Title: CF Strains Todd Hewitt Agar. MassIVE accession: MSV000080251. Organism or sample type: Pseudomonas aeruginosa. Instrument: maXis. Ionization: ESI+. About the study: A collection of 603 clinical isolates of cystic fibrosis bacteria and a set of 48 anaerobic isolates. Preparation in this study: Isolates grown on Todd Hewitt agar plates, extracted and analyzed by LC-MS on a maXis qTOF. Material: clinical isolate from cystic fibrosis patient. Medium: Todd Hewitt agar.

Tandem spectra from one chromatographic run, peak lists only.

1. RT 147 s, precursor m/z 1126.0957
large [> 25 %] at m/z 188.069	205.096	922.013.
small [≤ 25 %] at m/z 132.084	159.086	173.122	206.099	409.207	431.155	943.988.

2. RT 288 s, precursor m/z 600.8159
large [> 25 %] at m/z 229.152	383.225	384.231	411.221.
small [≤ 25 %] at m/z 139.107	185.161	230.156	413.297	562.257	574.285.

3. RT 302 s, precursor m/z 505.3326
large [> 25 %] at m/z 505.332.
small [≤ 25 %] at m/z 84.080	121.085	131.005	214.133	264.149	293.220	315.958	328.151	411.395.

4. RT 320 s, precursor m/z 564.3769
large [> 25 %] at m/z 116.074	134.098	169.019	231.122	331.039	372.896	379.082	400.800	474.806	564.376.

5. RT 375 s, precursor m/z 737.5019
large [> 25 %] at m/z 437.189	737.506.
small [≤ 25 %] at m/z 117.089	136.008	214.067	438.183	503.798	544.979	549.924	648.087.

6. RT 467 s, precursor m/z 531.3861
large [> 25 %] at m/z 531.386.
small [≤ 25 %] at m/z 133.087	140.067	211.136	245.129	259.178	343.215	417.137	457.990	495.140.

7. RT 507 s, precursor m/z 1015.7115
large [> 25 %] at m/z 685.432	686.435.
small [≤ 25 %] at m/z 227.253	353.268	356.282	357.213	380.368	686.555	687.445	704.464.

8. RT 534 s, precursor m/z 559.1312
large [> 25 %] at m/z 559.131.
small [≤ 25 %] at m/z 144.072	223.065	225.071	227.074	270.295	356.063	441.320	462.242	474.464.

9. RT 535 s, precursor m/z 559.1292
large [> 25 %] at m/z 559.134.
small [≤ 25 %] at m/z 111.941	140.953	245.851	275.110	353.829	387.203	441.231	556.381	557.379.

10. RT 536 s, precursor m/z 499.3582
large [> 25 %] at m/z 499.356.
small [≤ 25 %] at m/z 163.071	175.026	184.109	184.888	205.117	240.094	336.217	406.491	496.344.

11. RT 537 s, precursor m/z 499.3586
large [> 25 %] at m/z 499.360.
small [≤ 25 %] at m/z 120.081	143.890	157.060	217.102	219.172	295.150	330.164	385.277	447.315.

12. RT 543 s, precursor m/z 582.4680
large [> 25 %] at m/z 311.293	368.351.
small [≤ 25 %] at m/z 101.095	158.048	236.161	249.738	302.216	559.371	559.845	573.360.

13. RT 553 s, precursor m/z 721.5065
large [> 25 %] at m/z 608.395	663.448	685.434.
small [≤ 25 %] at m/z 162.909	495.260	496.273	551.328	579.534	607.390	664.452.

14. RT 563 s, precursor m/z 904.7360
large [> 25 %] at m/z 242.285	243.287	664.463.
small [≤ 25 %] at m/z 161.180	206.134	244.168	247.166	565.510	607.392	663.456.

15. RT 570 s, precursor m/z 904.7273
large [> 25 %] at m/z 242.283	243.282	663.446.
small [≤ 25 %] at m/z 144.174	206.022	521.292	551.331	575.503	608.402	664.452.

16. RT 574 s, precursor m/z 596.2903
large [> 25 %] at m/z 310.304	596.294.
small [≤ 25 %] at m/z 102.065	102.093	177.110	310.331	311.308	327.339	360.245	441.218.

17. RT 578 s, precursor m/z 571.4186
large [> 25 %] at m/z 571.417.
small [≤ 25 %] at m/z 87.048	101.044	131.074	133.086	175.097	177.110	305.218	371.159	569.327.

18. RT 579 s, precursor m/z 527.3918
large [> 25 %] at m/z 527.390.
small [≤ 25 %] at m/z 101.062	155.069	155.111	186.062	191.891	207.175	292.231	366.037	480.220.

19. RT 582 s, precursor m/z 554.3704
large [> 25 %] at m/z 551.631	554.372.
small [≤ 25 %] at m/z 166.086	173.148	207.112	211.070	232.131	335.216	551.393	552.622.

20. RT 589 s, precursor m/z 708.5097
large [> 25 %] at m/z 495.259	496.264	551.322	552.333	607.390	608.395	609.395	663.452	664.450.
small [≤ 25 %] at m/z 413.255.

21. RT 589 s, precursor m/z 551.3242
large [> 25 %] at m/z 157.083	391.283	413.263	414.265	551.328.
small [≤ 25 %] at m/z 97.100	163.000	301.162	463.229	542.337.

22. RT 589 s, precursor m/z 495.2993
large [> 25 %] at m/z 495.295.
small [≤ 25 %] at m/z 149.019	184.881	201.113	282.863	283.261	475.170	483.902	493.301	493.543.

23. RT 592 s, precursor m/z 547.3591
large [> 25 %] at m/z 108.113	157.084	189.013	301.142	413.266	414.256.
small [≤ 25 %] at m/z 112.091	124.052	269.133	485.374.

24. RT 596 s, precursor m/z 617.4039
large [> 25 %] at m/z 87.043	157.122	177.120	190.895	206.140	212.137	225.113	615.456	615.579	617.408.

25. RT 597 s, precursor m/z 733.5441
large [> 25 %] at m/z 733.543.
small [≤ 25 %] at m/z 133.081	147.116	182.846	203.132	329.159	455.917	640.923	730.501	731.331.

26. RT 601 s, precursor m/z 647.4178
large [> 25 %] at m/z 645.491	647.416.
small [≤ 25 %] at m/z 122.102	159.100	263.146	319.244	411.264	561.374	645.425	645.598.

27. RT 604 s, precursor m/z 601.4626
large [> 25 %] at m/z 601.464.
small [≤ 25 %] at m/z 233.098	253.079	283.271	317.188	395.086	598.609	598.901	599.038	599.417.

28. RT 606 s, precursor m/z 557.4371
large [> 25 %] at m/z 557.437.
small [≤ 25 %] at m/z 80.947	107.964	178.117	487.404	510.520	513.655	537.982	554.374	555.417.

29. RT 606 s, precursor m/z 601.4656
large [> 25 %] at m/z 601.464.
small [≤ 25 %] at m/z 137.930	144.077	186.124	223.838	267.105	322.370	567.489	599.394	599.447.

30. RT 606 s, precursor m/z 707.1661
large [> 25 %] at m/z 268.002	707.167.
small [≤ 25 %] at m/z 147.065	225.045	227.122	287.035	344.986	356.076	617.507	663.456.

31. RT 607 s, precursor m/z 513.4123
large [> 25 %] at m/z 513.415.
small [≤ 25 %] at m/z 195.240	256.262	273.935	274.261	283.266	315.907	409.078	510.324	511.383.

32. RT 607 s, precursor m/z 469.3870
large [> 25 %] at m/z 469.386.
small [≤ 25 %] at m/z 73.975	101.062	125.135	151.075	184.841	224.208	227.113	270.321	338.164.

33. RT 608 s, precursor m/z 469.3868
large [> 25 %] at m/z 469.387.
small [≤ 25 %] at m/z 162.152	198.962	227.200	311.092	365.449	427.300	466.317	466.529	467.354.

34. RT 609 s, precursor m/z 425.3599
large [> 25 %] at m/z 425.361.
small [≤ 25 %] at m/z 81.074	95.086	133.172	147.078	152.994	184.883	255.080	337.747	413.368.

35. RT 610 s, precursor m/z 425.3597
large [> 25 %] at m/z 425.359.
small [≤ 25 %] at m/z 97.065	183.115	187.143	197.083	205.126	213.013	383.287	405.359	412.357.

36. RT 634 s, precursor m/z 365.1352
large [> 25 %] at m/z 124.114	177.041	183.182	214.099	242.054	276.064	281.154	284.294	338.049	349.329.

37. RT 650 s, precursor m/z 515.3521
large [> 25 %] at m/z 513.415	515.352.
small [≤ 25 %] at m/z 80.952	176.066	226.950	227.180	284.266	447.295	470.338	512.442.

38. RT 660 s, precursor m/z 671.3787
large [> 25 %] at m/z 671.382.
small [≤ 25 %] at m/z 153.089	174.022	191.970	231.054	255.104	452.230	593.420	611.439	669.430.

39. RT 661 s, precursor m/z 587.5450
large [> 25 %] at m/z 587.547.
small [≤ 25 %] at m/z 117.089	204.824	275.288	311.301	347.104	385.168	429.287	569.180	584.879.

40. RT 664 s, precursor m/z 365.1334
large [> 25 %] at m/z 118.085	123.114	145.085	158.959	184.168	231.060	245.166	249.031	312.320	350.144.

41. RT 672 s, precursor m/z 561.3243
large [> 25 %] at m/z 282.283	559.380	559.517	561.320.
small [≤ 25 %] at m/z 158.961	163.000	226.944	310.305	512.533	515.316.

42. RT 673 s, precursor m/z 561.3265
large [> 25 %] at m/z 310.314	559.383	559.522	561.324.
small [≤ 25 %] at m/z 156.138	176.062	226.958	255.238	322.270	515.229.

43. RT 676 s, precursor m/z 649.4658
large [> 25 %] at m/z 647.384	647.442.
small [≤ 25 %] at m/z 80.946	175.137	176.073	213.075	535.324	537.334	611.890	646.492.

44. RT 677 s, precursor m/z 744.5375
large [> 25 %] at m/z 742.528	744.535.
small [≤ 25 %] at m/z 87.041	117.094	164.002	178.127	244.128	436.809	526.360	684.508.

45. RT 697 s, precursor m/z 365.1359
large [> 25 %] at m/z 95.086	144.084	158.968	162.058	162.915	184.888	226.946	278.913	305.150	324.333.

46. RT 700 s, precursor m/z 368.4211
large [> 25 %] at m/z 368.422.
small [≤ 25 %] at m/z 174.100	183.184	191.130	226.106	305.681	324.322	325.324	363.661	366.004.

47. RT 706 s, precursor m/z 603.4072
large [> 25 %] at m/z 603.408.
small [≤ 25 %] at m/z 123.077	192.039	263.197	298.020	371.161	519.270	583.401	601.462	601.481.

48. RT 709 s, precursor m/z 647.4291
large [> 25 %] at m/z 608.414	609.421.
small [≤ 25 %] at m/z 645.494	647.427.

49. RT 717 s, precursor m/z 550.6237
large [> 25 %] at m/z 550.623.
small [≤ 25 %] at m/z 123.039	158.966	162.054	176.065	269.275	280.144	375.194	390.243	500.283.

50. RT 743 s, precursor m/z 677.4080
large [> 25 %] at m/z 675.552	677.410.
small [≤ 25 %] at m/z 109.104	132.989	216.921	265.140	311.291	365.232	372.165	475.301.

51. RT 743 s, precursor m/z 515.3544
large [> 25 %] at m/z 515.354.
small [≤ 25 %] at m/z 90.981	104.992	176.067	192.806	201.783	241.038	256.316	283.266	513.414.

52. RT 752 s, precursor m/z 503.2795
large [> 25 %] at m/z 457.279	458.282	501.340	503.281.
small [≤ 25 %] at m/z 196.101	302.953	415.225	453.308	478.811	498.545.

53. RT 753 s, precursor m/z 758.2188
large [> 25 %] at m/z 149.044	239.092	281.049	299.059	300.061	355.066	359.026	415.035	429.084	503.105.

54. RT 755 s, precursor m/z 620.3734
large [> 25 %] at m/z 109.062	122.989	131.035	158.982	166.090	176.069	256.000	259.136	280.987	617.449.

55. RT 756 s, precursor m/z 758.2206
large [> 25 %] at m/z 221.083	239.094	281.049	299.060	300.061	355.067	359.030	415.034	429.089	503.110.

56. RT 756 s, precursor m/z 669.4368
large [> 25 %] at m/z 132.102	669.438.
small [≤ 25 %] at m/z 144.077	162.050	254.923	377.018	417.251	467.204	473.097	666.959.

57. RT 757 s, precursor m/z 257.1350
large [> 25 %] at m/z 146.058	175.062.
small [≤ 25 %] at m/z 106.066	147.067	157.090	161.044	174.083	186.045	188.069	202.087.

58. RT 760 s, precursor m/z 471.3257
large [> 25 %] at m/z 471.328.
small [≤ 25 %] at m/z 162.992	175.953	176.063	242.964	287.165	423.045	427.259	449.293	469.378.

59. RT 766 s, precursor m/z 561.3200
large [> 25 %] at m/z 515.320	559.387	559.510	561.325.
small [≤ 25 %] at m/z 90.980	161.016	176.067	206.894	210.045	353.836.

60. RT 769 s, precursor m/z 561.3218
large [> 25 %] at m/z 559.376	559.507	561.321.
small [≤ 25 %] at m/z 241.111	253.053	366.739	513.375	526.326	559.214	559.431.
